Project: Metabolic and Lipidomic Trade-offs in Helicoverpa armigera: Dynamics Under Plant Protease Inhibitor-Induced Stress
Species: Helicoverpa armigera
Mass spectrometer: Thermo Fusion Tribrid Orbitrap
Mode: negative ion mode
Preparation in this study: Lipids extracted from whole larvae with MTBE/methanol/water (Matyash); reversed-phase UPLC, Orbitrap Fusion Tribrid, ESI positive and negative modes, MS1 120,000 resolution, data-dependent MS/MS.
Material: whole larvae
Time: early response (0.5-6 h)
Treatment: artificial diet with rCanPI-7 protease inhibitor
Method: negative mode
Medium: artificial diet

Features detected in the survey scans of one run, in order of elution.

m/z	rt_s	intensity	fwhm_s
428.961	396	1.1e4	49
575.863	396	9.8e3	70
277.122	396	9.7e3	19
730.817	396	9.4e3	47
679.417	396	9.2e3	46
669.280	397	7.7e4	14
541.368	397	6.3e4	14
444.891	397	4.5e4	105
580.345	397	4.3e4	12
512.878	397	4.2e4	67
568.840	397	2.7e4	44
860.847	397	2.3e4	30
655.361	397	2.3e4	14
704.815	397	1.8e4	42
776.814	397	1.6e4	28
626.384	397	1.2e4	16
362.283	397	1.2e4	14
725.876	397	9.9e3	60
918.806	397	9.2e3	26
631.400	397	9.1e3	14
646.856	399	7.6e4	45
858.550	399	5.8e4	37
718.855	399	4.1e4	42
648.852	399	2.2e4	63
240.928	399	1.6e4	76
716.840	399	1.5e4	56
662.829	399	1.4e4	35
772.803	399	1.3e4	31
854.830	399	1.3e4	33
673.875	399	1.2e4	31
928.834	399	1.1e4	28
808.834	399	1.1e4	31
635.290	399	1.0e4	9
706.811	399	1.0e4	56
714.843	401	4.7e4	45
721.537	401	4.6e4	16
782.831	401	2.8e4	33
786.843	401	2.5e4	33
537.900	401	2.5e4	51
570.837	401	1.9e4	40
411.311	401	1.5e4	21
590.902	401	1.3e4	144
596.393	403	3.8e4	14
611.429	403	2.0e4	41
605.888	403	2.0e4	45
367.906	403	1.4e4	72
703.527	404	3.1e4	25
637.432	404	9.4e3	21
669.266	406	8.3e4	21
737.254	406	6.6e4	20
805.241	406	4.1e4	18
873.229	406	2.8e4	16
941.216	406	2.7e4	12
550.282	406	2.6e4	12
523.263	406	2.4e4	14
659.238	406	2.1e4	11
727.225	406	1.8e4	11
591.250	406	1.5e4	11
1009.203	406	1.4e4	18
795.213	406	1.2e4	12
525.259	406	1.2e4	9
931.187	406	1.1e4	12
863.200	406	1.1e4	20
435.893	406	1.0e4	54
897.649	406	9.7e3	11
867.212	406	9.2e3	7
500.395	408	2.5e4	18
367.246	408	1.2e4	23
591.320	410	1.7e4	9
776.514	410	8.9e3	18
494.333	412	4.0e4	11
627.295	412	2.9e4	21
499.364	412	2.5e4	14
514.374	412	2.2e4	11
856.534	412	2.1e4	27
478.331	412	1.7e4	12
779.408	412	1.5e4	11
855.526	412	1.4e4	9
356.161	413	7.8e4	14
400.155	413	6.3e4	16
594.395	413	5.9e4	11
559.307	413	5.5e4	21
1020.660	413	5.4e4	11
338.197	413	5.1e4	39
361.163	413	4.9e4	29
525.379	413	3.6e4	16
353.164	413	3.3e4	12
374.132	413	3.2e4	11
709.490	413	2.9e4	25
691.479	413	2.8e4	11
711.506	413	2.6e4	11
693.495	413	2.4e4	12
551.305	413	2.4e4	14
433.112	413	2.4e4	11
430.113	413	2.2e4	9
431.111	413	2.0e4	7
1042.642	413	2.0e4	9
423.145	413	2.0e4	12
442.166	413	1.9e4	12
462.320	413	1.9e4	9
